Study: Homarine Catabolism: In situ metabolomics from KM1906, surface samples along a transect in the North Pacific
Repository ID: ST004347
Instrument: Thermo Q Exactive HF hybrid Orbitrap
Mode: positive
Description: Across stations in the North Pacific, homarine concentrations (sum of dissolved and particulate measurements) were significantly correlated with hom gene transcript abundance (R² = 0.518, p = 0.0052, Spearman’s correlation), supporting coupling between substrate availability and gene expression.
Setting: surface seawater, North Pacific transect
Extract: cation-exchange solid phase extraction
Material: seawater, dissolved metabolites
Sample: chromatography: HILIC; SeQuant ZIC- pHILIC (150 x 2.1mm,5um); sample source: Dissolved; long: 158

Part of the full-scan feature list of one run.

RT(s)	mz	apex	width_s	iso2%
324	123.984	1.7e4	16	-
324	67.030	1.6e4	11	-
325	475.298	3.0e4	19	-
325	356.279	2.4e4	6	-
326	151.091	6.1e4	24	-
326	141.162	5.4e4	8	-
326	318.028	4.0e4	16	-
326	314.147	2.0e4	5	-
326	79.042	1.6e4	8	-
327	141.510	4.1e4	13	-
327	84.058	2.4e4	7	-
328	399.109	3.9e4	34	-
329	286.212	3.1e4	13	-
329	140.143	2.3e4	6	-
330	424.263	5.8e4	26	-
330	360.180	2.9e4	38	-
330	153.091	2.7e4	5	-
330	117.102	2.1e4	9	-
330	127.125	2.1e4	7	-
331	120.081	2.4e4	17	-
332	206.140	2.6e4	16	-
332	234.185	4.0e4	118	-
332	332.185	3.2e4	9	-
332	198.128	2.8e4	91	-
332	123.919	2.4e4	8	-
333	396.916	5.8e4	7	-
333	186.952	3.8e4	30	-
333	140.949	3.3e4	29	-
333	244.263	3.1e4	17	-
333	191.164	2.7e4	43	-
333	172.097	2.5e4	9	-
334	220.133	7.0e4	75	-
334	119.061	6.2e4	19	-
334	355.368	3.5e4	10	-
335	227.289	3.9e4	26	-
335	66.035	3.2e4	73	-
335	79.042	2.5e4	6	-
336	91.030	7.3e4	224	-
336	354.099	4.4e4	46	-
336	105.045	4.0e4	5	-
